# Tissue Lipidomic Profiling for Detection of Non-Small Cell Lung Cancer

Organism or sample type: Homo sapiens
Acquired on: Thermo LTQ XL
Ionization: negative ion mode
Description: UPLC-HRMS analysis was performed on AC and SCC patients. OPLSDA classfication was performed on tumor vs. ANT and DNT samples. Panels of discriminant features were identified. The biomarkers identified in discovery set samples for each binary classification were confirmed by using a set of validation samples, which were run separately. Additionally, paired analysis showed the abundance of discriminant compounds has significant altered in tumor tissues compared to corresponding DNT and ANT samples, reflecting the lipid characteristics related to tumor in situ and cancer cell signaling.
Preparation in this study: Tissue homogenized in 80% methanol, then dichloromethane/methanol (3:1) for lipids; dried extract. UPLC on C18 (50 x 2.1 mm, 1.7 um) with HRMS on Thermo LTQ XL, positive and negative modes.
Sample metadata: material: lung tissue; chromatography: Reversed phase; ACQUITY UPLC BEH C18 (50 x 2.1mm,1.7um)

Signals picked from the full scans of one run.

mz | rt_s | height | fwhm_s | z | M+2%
682.5909 | 816 | 7.1e5 | 6 | 1 | 27
761.6110 | 816 | 4.7e5 | 8 | 1 | -
903.7185 | 816 | 3.9e5 | 10 | 1 | 19
787.5343 | 816 | 2.3e5 | 33 | - | -
248.0576 | 816 | 8.5e4 | 10 | - | -
805.6395 | 816 | 7.4e4 | 16 | - | -
861.5512 | 817 | 4.0e5 | 29 | - | -
835.6445 | 817 | 2.3e5 | 13 | 1 | 50
792.5367 | 817 | 2.2e5 | 7 | 1 | -
813.5482 | 817 | 2.0e5 | 30 | - | -
889.7023 | 817 | 1.8e5 | 7 | - | -
684.6158 | 818 | 7.3e5 | 8 | 1 | 15
863.5660 | 818 | 6.6e5 | 30 | 1 | 26
913.6645 | 818 | 5.8e5 | 10 | 1 | -
720.5769 | 818 | 5.7e5 | 8 | 1 | 16
785.6532 | 818 | 4.7e5 | 9 | 1 | -
642.5606 | 818 | 4.7e5 | 7 | 1 | 31
721.6101 | 818 | 2.5e5 | 8 | - | -
887.5595 | 818 | 2.0e5 | 26 | 1 | -
734.4970 | 818 | 1.8e5 | 6 | - | -
165.0399 | 818 | 1.6e5 | 8 | - | -
1004.7269 | 818 | 1.6e5 | 8 | - | -
694.5932 | 818 | 1.5e5 | 7 | - | -
1177.2975 | 818 | 1.1e5 | 20 | 2 | -
945.6893 | 818 | 9.6e4 | 6 | - | -
863.6691 | 818 | 9.3e4 | 7 | - | -
134.0460 | 818 | 8.2e4 | 22 | - | -
1187.7987 | 818 | 7.0e4 | 7 | - | -
669.5795 | 819 | 1.1e6 | 9 | 1 | 19
668.5762 | 819 | 1.0e6 | 12 | - | -
922.6928 | 819 | 8.8e5 | 8 | 1 | -
760.5130 | 819 | 5.2e5 | 15 | 1 | -
725.6060 | 819 | 3.1e5 | 14 | 1 | -
698.5859 | 819 | 2.6e5 | 8 | 1 | -
752.6015 | 819 | 2.5e5 | 7 | 1 | -
674.5861 | 819 | 2.0e5 | 5 | - | -
223.0279 | 819 | 1.9e5 | 10 | - | -
839.5642 | 819 | 1.7e5 | 33 | - | -
239.0592 | 819 | 1.5e5 | 16 | - | -
149.0084 | 819 | 1.2e5 | 8 | - | -
676.5854 | 819 | 1.0e5 | 6 | - | -
217.0479 | 820 | 8.9e5 | 25 | 1 | 34
708.6177 | 820 | 7.3e5 | 10 | - | -
820.6445 | 820 | 3.7e5 | 8 | 1 | 23
776.6025 | 820 | 2.3e5 | 12 | - | -
632.5987 | 820 | 1.6e5 | 14 | - | -
244.0672 | 820 | 1.3e5 | 14 | - | -
193.0232 | 820 | 9.8e4 | 7 | - | -
896.6776 | 821 | 4.7e5 | 8 | 1 | -
850.6322 | 821 | 1.8e5 | 9 | 1 | -
804.6332 | 821 | 1.7e5 | 28 | - | -
948.7069 | 821 | 1.7e5 | 8 | 1 | -
157.0508 | 821 | 1.3e5 | 21 | - | -
142.0497 | 821 | 1.1e5 | 26 | - | -
169.0509 | 821 | 9.5e4 | 15 | - | -
120.0190 | 821 | 7.0e4 | 9 | - | -
295.0646 | 823 | 8.8e5 | 15 | 1 | -
701.5346 | 823 | 2.9e5 | 47 | - | -
668.6191 | 823 | 1.8e5 | 8 | - | -
938.6721 | 823 | 1.7e5 | 8 | - | -
456.1059 | 823 | 9.4e4 | 10 | - | -
773.5117 | 823 | 7.8e4 | 5 | - | -
118.0397 | 823 | 7.1e4 | 18 | - | -
279.0892 | 824 | 7.5e5 | 10 | 1 | -
898.6910 | 824 | 5.6e5 | 8 | 1 | -
129.0180 | 824 | 4.4e5 | 40 | - | -
231.9312 | 824 | 2.7e5 | 22 | - | -
325.0778 | 824 | 2.4e5 | 13 | - | -
278.0929 | 824 | 2.1e5 | 10 | - | -
370.1404 | 824 | 2.0e5 | 10 | - | -
1098.7090 | 824 | 1.8e5 | 7 | - | -
868.6880 | 824 | 1.3e5 | 6 | - | -
890.6997 | 824 | 1.3e5 | 14 | - | -
226.8006 | 824 | 1.1e5 | 10 | - | -
236.1050 | 824 | 8.4e4 | 13 | - | -
532.9253 | 824 | 8.1e4 | 12 | - | -
308.9842 | 824 | 7.4e4 | 7 | - | -
381.0850 | 824 | 7.1e4 | 6 | - | -
730.5761 | 825 | 9.4e5 | 8 | 1 | -
790.9761 | 825 | 6.9e5 | 7 | 2 | -
855.6592 | 825 | 4.4e5 | 13 | - | -
187.9410 | 825 | 2.0e5 | 24 | - | -
884.6417 | 825 | 1.9e5 | 6 | - | -
134.8934 | 825 | 1.3e5 | 10 | - | -
711.5602 | 825 | 1.2e5 | 5 | - | -
1092.6618 | 825 | 1.1e5 | 10 | - | -
122.0234 | 825 | 1.1e5 | 30 | - | -
173.0460 | 825 | 1.0e5 | 6 | - | -
137.0344 | 825 | 9.3e4 | 9 | - | -
1148.7240 | 825 | 8.7e4 | 6 | - | -
132.0555 | 825 | 8.7e4 | 25 | - | -
776.4549 | 825 | 8.5e4 | 8 | - | -
1034.7366 | 825 | 8.4e4 | 5 | - | -
377.0857 | 826 | 8.9e5 | 13 | 1 | 26
371.1365 | 826 | 7.5e5 | 10 | 1 | -
676.6256 | 826 | 6.6e5 | 9 | 1 | -
404.1046 | 826 | 4.5e5 | 13 | 1 | -
139.0058 | 826 | 2.0e5 | 54 | - | -
224.8030 | 826 | 1.8e5 | 9 | - | -
698.9112 | 826 | 1.6e5 | 13 | - | -
130.0398 | 826 | 1.4e5 | 15 | - | -
185.0459 | 826 | 1.1e5 | 26 | - | -
290.0690 | 826 | 1.1e5 | 7 | - | -
106.0397 | 826 | 1.0e5 | 25 | - | -
186.0300 | 826 | 1.0e5 | 29 | - | -
135.0188 | 826 | 8.4e4 | 14 | - | -
912.6602 | 826 | 8.3e4 | 10 | - | -
988.6863 | 826 | 7.4e4 | 5 | - | -
108.0189 | 826 | 7.0e4 | 8 | - | -
842.6737 | 827 | 1.4e6 | 7 | 1 | -
874.7021 | 827 | 9.4e5 | 6 | - | -
650.6105 | 827 | 7.6e5 | 7 | 1 | -
174.9552 | 827 | 4.9e5 | 28 | - | -
728.6420 | 827 | 4.2e5 | 8 | 1 | -
455.1020 | 827 | 3.8e5 | 13 | - | -
786.6011 | 827 | 2.2e5 | 5 | 1 | -
343.1139 | 827 | 1.3e5 | 26 | - | -
964.6922 | 827 | 1.1e5 | 5 | - | -
808.6228 | 828 | 1.2e6 | 10 | 1 | -
888.6705 | 828 | 5.5e5 | 7 | 1 | -
135.0301 | 828 | 4.8e5 | 183 | - | -
389.1195 | 828 | 1.6e5 | 14 | - | -
181.0509 | 828 | 9.2e4 | 9 | - | -
914.6868 | 830 | 4.4e5 | 7 | - | -
726.5454 | 830 | 3.5e5 | 52 | - | -
862.6574 | 830 | 2.0e5 | 11 | - | -
173.1563 | 831 | 7.8e5 | 9 | - | -
689.6211 | 831 | 5.2e5 | 8 | - | -
173.4070 | 831 | 3.3e5 | 9 | - | -
734.6286 | 831 | 2.9e5 | 10 | - | -
722.6296 | 831 | 2.8e5 | 10 | - | -
852.6638 | 831 | 2.8e5 | 6 | - | -
836.6820 | 831 | 1.8e5 | 14 | - | -
1018.7428 | 832 | 1.0e6 | 8 | 1 | 27
776.6347 | 832 | 2.3e5 | 11 | - | -
112.9820 | 833 | 4.0e5 | 18 | - | -
735.6272 | 833 | 2.7e5 | 10 | - | -
730.6493 | 833 | 2.2e5 | 9 | - | -
903.7193 | 834 | 8.5e5 | 10 | 1 | 25
705.6154 | 834 | 6.4e5 | 6 | 1 | -
214.9244 | 834 | 3.7e5 | 9 | - | -
877.6886 | 834 | 3.4e5 | 13 | - | -
235.0625 | 834 | 2.8e5 | 8 | - | -
727.5496 | 834 | 2.1e5 | 13 | - | -
165.0184 | 834 | 2.1e5 | 9 | - | -
663.5696 | 834 | 1.8e5 | 14 | - | -
849.6627 | 835 | 1.2e6 | 14 | 1 | 43
786.6236 | 835 | 1.0e6 | 8 | 1 | -
872.6829 | 835 | 8.1e5 | 7 | 1 | -
708.6097 | 835 | 7.5e5 | 7 | - | -
693.5610 | 835 | 4.0e5 | 13 | - | -
834.6368 | 835 | 3.4e5 | 9 | - | -
859.5817 | 835 | 2.7e5 | 9 | - | -
989.6511 | 835 | 2.1e5 | 13 | 1 | -
166.6522 | 835 | 1.8e5 | 7 | - | -
864.5685 | 835 | 1.4e5 | 10 | - | -
724.6436 | 835 | 1.4e5 | 6 | - | -
698.6307 | 836 | 5.0e5 | 8 | 1 | -
1185.3095 | 836 | 2.0e5 | 8 | - | -
826.6335 | 838 | 1.4e6 | 13 | 1 | 21
1184.8087 | 838 | 3.3e5 | 16 | - | -
1041.7699 | 838 | 2.1e5 | 5 | - | -
1183.8149 | 838 | 1.8e5 | 5 | - | -
766.6190 | 838 | 1.7e5 | 7 | - | -
943.6552 | 838 | 1.6e5 | 9 | - | -
759.5969 | 838 | 1.3e5 | 13 | - | -
771.6392 | 839 | 6.7e5 | 8 | 1 | -
898.6544 | 839 | 6.2e5 | 10 | 1 | 25
847.6240 | 839 | 1.5e5 | 12 | - | -
850.6309 | 840 | 6.4e5 | 7 | 1 | -
852.6481 | 840 | 6.2e5 | 8 | 1 | -
748.5100 | 840 | 4.0e5 | 14 | - | -
1057.7507 | 840 | 1.8e5 | 8 | - | -
791.5561 | 840 | 1.6e5 | 12 | - | -
653.5926 | 840 | 8.4e4 | 6 | - | -
815.5631 | 841 | 1.1e5 | 6 | - | -
707.5940 | 841 | 9.1e4 | 20 | - | -
223.0619 | 841 | 7.1e4 | 10 | - | -
924.6739 | 842 | 4.4e5 | 7 | 1 | 21
848.6575 | 842 | 2.1e5 | 8 | - | -
939.6006 | 842 | 1.4e5 | 6 | - | -
868.6065 | 842 | 1.2e5 | 15 | - | -
218.0513 | 842 | 1.0e5 | 22 | - | -
938.5954 | 842 | 1.0e5 | 8 | - | -
811.5323 | 842 | 8.2e4 | 20 | - | -
732.5774 | 842 | 7.8e4 | 9 | - | -
711.6256 | 843 | 1.3e6 | 7 | 1 | -
763.6268 | 843 | 1.2e6 | 8 | 1 | -
686.6076 | 843 | 4.2e5 | 6 | 1 | -
776.5408 | 843 | 3.5e5 | 7 | - | -
648.6288 | 843 | 2.7e5 | 6 | - | -
894.6224 | 843 | 2.2e5 | 13 | 1 | -
664.6243 | 843 | 2.1e5 | 13 | 1 | -
847.6634 | 843 | 1.5e5 | 5 | - | -
701.5111 | 843 | 1.4e5 | 35 | - | -
154.9975 | 843 | 1.4e5 | 17 | - | -
863.7134 | 845 | 1.3e6 | 8 | 1 | -
685.6137 | 845 | 7.0e5 | 8 | - | -
929.6878 | 845 | 4.2e5 | 22 | 1 | -
788.6368 | 845 | 1.1e5 | 7 | - | -
174.0116 | 845 | 1.1e5 | 21 | - | -
171.0191 | 845 | 8.6e4 | 143 | - | -
913.6633 | 845 | 7.2e4 | 8 | - | -
738.6624 | 846 | 4.5e5 | 8 | 1 | -
737.6112 | 846 | 4.4e5 | 7 | - | -
723.6266 | 846 | 3.9e5 | 10 | 1 | -
658.5948 | 846 | 3.6e5 | 7 | - | -
721.6546 | 846 | 2.8e5 | 9 | 1 | -
1007.7329 | 846 | 2.2e5 | 7 | 1 | -
1033.7504 | 846 | 2.2e5 | 6 | 1 | -
204.0295 | 846 | 7.0e4 | 17 | - | -
774.6235 | 847 | 5.7e5 | 10 | 1 | -
696.6078 | 847 | 2.8e5 | 12 | - | -
900.7082 | 847 | 2.8e5 | 13 | 1 | -
325.0777 | 847 | 1.1e5 | 37 | - | -
154.0400 | 847 | 8.3e4 | 69 | - | -
806.6491 | 847 | 7.4e4 | 7 | - | -
780.6340 | 848 | 6.0e5 | 7 | 1 | -
942.7018 | 848 | 3.2e5 | 27 | - | -
941.6957 | 848 | 2.7e5 | 10 | - | -
724.6488 | 848 | 1.8e5 | 7 | - | -
905.7330 | 848 | 1.4e5 | 9 | 1 | -
155.0352 | 848 | 1.3e5 | 21 | - | -
950.7239 | 848 | 1.2e5 | 12 | - | -
813.6867 | 848 | 1.0e5 | 10 | - | -
746.5627 | 848 | 9.4e4 | 8 | - | -
181.0779 | 848 | 9.3e4 | 14 | - | -
890.7021 | 848 | 7.3e4 | 9 | - | -
924.7102 | 849 | 4.0e5 | 7 | 1 | 34
848.6766 | 849 | 3.9e5 | 7 | - | -
729.6374 | 849 | 2.8e5 | 8 | 1 | -
702.6188 | 849 | 2.6e5 | 8 | 1 | 46
223.0279 | 849 | 2.1e5 | 9 | - | -
239.0592 | 849 | 1.6e5 | 13 | - | -
170.0351 | 849 | 1.6e5 | 118 | - | -
165.0399 | 849 | 1.5e5 | 7 | - | -
171.0302 | 849 | 1.2e5 | 29 | - | -
211.0617 | 849 | 9.1e4 | 21 | - | -
794.5543 | 849 | 8.7e4 | 5 | - | -
187.0616 | 849 | 8.5e4 | 19 | - | -
249.9779 | 849 | 7.3e4 | 15 | - | -
762.5281 | 850 | 5.3e5 | 9 | 1 | 15
634.6138 | 850 | 3.7e5 | 8 | 1 | -
103.0387 | 850 | 8.6e4 | 98 | - | -
824.6814 | 850 | 7.8e4 | 5 | - | -
784.6235 | 851 | 9.7e5 | 9 | 1 | -
279.0892 | 851 | 6.7e5 | 47 | 1 | -
710.6342 | 851 | 4.4e5 | 5 | - | -
278.0929 | 851 | 1.9e5 | 28 | - | -
131.0350 | 851 | 1.1e5 | 17 | - | -
1152.7583 | 851 | 7.1e4 | 7 | - | -
810.6389 | 853 | 1.2e6 | 7 | 1 | 12
834.6398 | 853 | 2.8e5 | 7 | 1 | -
758.6064 | 853 | 2.5e5 | 8 | 1 | -
290.0689 | 853 | 2.2e5 | 17 | - | -
700.6018 | 853 | 1.8e5 | 7 | - | -
727.6216 | 853 | 1.7e5 | 7 | - | -
778.6184 | 853 | 1.4e5 | 10 | 1 | -
323.0791 | 853 | 1.0e5 | 14 | - | -
609.5586 | 853 | 8.3e4 | 15 | - | -
1002.7553 | 853 | 8.2e4 | 7 | - | -
886.6567 | 854 | 3.0e5 | 9 | 1 | -
836.6528 | 854 | 2.8e5 | 8 | 1 | -
814.6333 | 854 | 2.4e5 | 7 | 1 | -
171.1017 | 854 | 7.1e4 | 10 | - | -
870.7046 | 855 | 1.8e5 | 8 | 1 | -
173.0459 | 855 | 9.3e4 | 21 | - | -
652.6257 | 856 | 3.0e5 | 7 | 1 | -
977.7420 | 856 | 9.8e4 | 7 | - | -
976.7393 | 856 | 8.9e4 | 6 | - | -
678.6412 | 857 | 1.3e6 | 7 | 1 | -
916.7024 | 857 | 4.9e5 | 10 | 1 | 19
890.6868 | 857 | 3.5e5 | 7 | 1 | -
942.7152 | 857 | 2.3e5 | 12 | - | -
296.0680 | 857 | 2.3e5 | 14 | - | -
266.0881 | 857 | 9.0e4 | 56 | - | -
176.0455 | 857 | 8.3e4 | 19 | - | -
431.1409 | 857 | 8.0e4 | 15 | - | -
1028.7697 | 857 | 7.6e4 | 9 | - | -
746.6295 | 857 | 7.5e4 | 5 | - | -
683.6386 | 858 | 4.9e5 | 8 | - | -
751.6244 | 858 | 1.2e5 | 6 | - | -
913.7389 | 858 | 1.0e5 | 8 | - | -
195.0502 | 858 | 8.6e4 | 14 | - | -
269.2122 | 858 | 7.5e4 | 17 | - | -
737.6420 | 860 | 8.2e5 | 8 | - | -
802.5585 | 860 | 2.4e5 | 10 | 1 | -
952.7393 | 860 | 1.5e5 | 7 | - | -
674.6455 | 860 | 1.2e5 | 8 | - | -
294.1791 | 860 | 1.0e5 | 21 | - | -
966.7164 | 860 | 9.1e4 | 5 | - | -
199.0617 | 860 | 9.0e4 | 35 | - | -
775.5501 | 861 | 1.2e5 | 10 | - | -
149.0233 | 861 | 7.6e4 | 13 | - | -
955.7105 | 862 | 3.6e5 | 7 | 1 | 38
694.1393 | 862 | 2.2e5 | 7 | - | -
877.6921 | 862 | 2.1e5 | 13 | 1 | -
223.0277 | 862 | 1.7e5 | 8 | - | -
726.6621 | 862 | 1.3e5 | 10 | - | -
746.6687 | 862 | 1.2e5 | 5 | - | -
826.5111 | 862 | 9.5e4 | 9 | - | -
168.0558 | 862 | 8.5e4 | 45 | - | -
738.6640 | 863 | 1.3e6 | 9 | 1 | 11
174.9552 | 863 | 9.6e5 | 58 | - | -
1009.7485 | 863 | 8.6e5 | 8 | 1 | 32
838.6952 | 863 | 7.3e5 | 7 | 1 | 14
986.7591 | 863 | 6.1e5 | 9 | 1 | -
854.6657 | 863 | 6.0e5 | 8 | 1 | -
733.6465 | 863 | 5.3e5 | 8 | 1 | -
173.6603 | 863 | 5.3e5 | 8 | - | -
983.7328 | 863 | 3.9e5 | 7 | 1 | -
808.6127 | 863 | 2.7e5 | 15 | 1 | -
173.9110 | 863 | 2.2e5 | 7 | - | -
139.0056 | 863 | 2.1e5 | 6 | - | -
1013.7783 | 863 | 1.7e5 | 10 | - | -
691.6367 | 863 | 1.7e5 | 8 | - | -
1059.7652 | 863 | 1.7e5 | 10 | 1 | -
837.6987 | 863 | 1.7e5 | 6 | - | -
183.0303 | 863 | 1.0e5 | 36 | - | -
132.8666 | 863 | 9.4e4 | 24 | - | -
722.6300 | 863 | 9.0e4 | 9 | - | -
189.0408 | 863 | 8.9e4 | 20 | - | -
692.3449 | 863 | 8.4e4 | 6 | - | -
700.9092 | 863 | 8.2e4 | 85 | - | -
366.9401 | 863 | 7.2e4 | 14 | - | -
163.0251 | 864 | 2.2e5 | 63 | - | -
724.6461 | 864 | 2.1e5 | 8 | - | -
182.0351 | 864 | 1.7e5 | 83 | - | -
978.7544 | 864 | 1.3e5 | 12 | - | -
309.1740 | 864 | 1.1e5 | 12 | - | -
749.6418 | 864 | 8.7e4 | 10 | - | -
135.0552 | 864 | 8.3e4 | 84 | - | -
648.9149 | 864 | 8.1e4 | 54 | - | -
146.9600 | 864 | 7.1e4 | 16 | - | -
1035.7643 | 865 | 5.5e5 | 8 | 1 | 22
189.0074 | 865 | 2.2e5 | 110 | - | -
694.5392 | 865 | 1.4e5 | 9 | - | -
311.1687 | 865 | 1.1e5 | 10 | - | -
207.0306 | 865 | 7.5e4 | 76 | - | -
960.7439 | 866 | 1.2e6 | 8 | 1 | 20
900.6705 | 866 | 3.8e5 | 9 | 1 | -
1170.7659 | 866 | 3.2e5 | 6 | 1 | -
896.6374 | 866 | 2.4e5 | 8 | 1 | -
1024.7598 | 866 | 1.3e5 | 9 | - | -
194.0464 | 866 | 9.6e4 | 71 | - | -
159.9746 | 866 | 7.6e4 | 13 | - | -
884.7202 | 868 | 2.9e5 | 7 | - | -
776.9610 | 868 | 1.5e5 | 6 | - | -
136.0140 | 868 | 1.4e5 | 64 | - | -
762.5298 | 868 | 1.0e5 | 17 | - | -
181.0511 | 869 | 1.7e5 | 74 | - | -
134.0348 | 870 | 2.7e5 | 158 | - | -
749.6114 | 870 | 1.2e5 | 13 | - | -
936.7461 | 871 | 9.2e4 | 8 | - | -
104.0240 | 871 | 7.8e4 | 49 | - | -
1085.7787 | 871 | 7.0e4 | 5 | - | -
163.0139 | 871 | 7.0e4 | 35 | - | -
698.6584 | 872 | 9.1e5 | 7 | 1 | -
778.5515 | 872 | 5.3e5 | 18 | 1 | -
714.6456 | 872 | 4.6e5 | 8 | 1 | -
735.5956 | 872 | 9.7e4 | 16 | - | -
120.0190 | 872 | 9.5e4 | 58 | - | -
439.0866 | 872 | 7.2e4 | 35 | - | -
686.6244 | 873 | 6.7e5 | 6 | 1 | -
133.0395 | 873 | 1.8e5 | 171 | - | -
689.6239 | 873 | 1.6e5 | 8 | - | -
131.0352 | 873 | 1.5e5 | 12 | - | -
163.0027 | 873 | 8.3e4 | 91 | - | -
170.0714 | 873 | 7.9e4 | 99 | - | -
740.6789 | 875 | 2.3e5 | 8 | 1 | -
157.0510 | 875 | 2.0e5 | 129 | - | -
902.7213 | 875 | 8.4e4 | 13 | - | -
808.6658 | 875 | 7.3e4 | 6 | - | -
725.6424 | 876 | 8.7e5 | 8 | 1 | 12
698.6230 | 876 | 8.1e5 | 7 | 1 | 38
812.6549 | 876 | 5.2e5 | 9 | 1 | 17
144.0556 | 876 | 2.0e5 | 124 | - | -
791.5614 | 876 | 2.0e5 | 12 | - | -
877.7111 | 876 | 1.3e5 | 8 | - | -
876.7114 | 876 | 1.3e5 | 8 | - | -
1030.7860 | 876 | 9.6e4 | 14 | - | -
903.7244 | 876 | 9.4e4 | 7 | - | -
791.6599 | 876 | 7.8e4 | 9 | - | -
752.6783 | 876 | 7.7e4 | 7 | - | -
1004.7705 | 877 | 4.9e5 | 7 | 1 | 36
838.6686 | 877 | 4.8e5 | 7 | 1 | 16
149.0233 | 877 | 8.9e4 | 33 | - | -
662.6462 | 877 | 8.2e4 | 5 | - | -
184.0618 | 877 | 7.6e4 | 27 | - | -
954.7543 | 878 | 1.9e5 | 8 | 1 | -
842.6656 | 878 | 1.1e5 | 6 | 1 | -
775.5302 | 878 | 1.0e5 | 33 | - | -
777.4632 | 878 | 8.5e4 | 28 | - | -
106.0397 | 879 | 1.6e5 | 129 | - | -
108.0189 | 879 | 1.0e5 | 49 | - | -
221.0243 | 879 | 9.5e4 | 115 | - | -
1061.7813 | 879 | 8.1e4 | 6 | - | -
786.6377 | 879 | 7.9e4 | 6 | - | -
1011.7651 | 880 | 8.1e5 | 9 | 1 | 26
985.7493 | 880 | 3.2e5 | 8 | - | -
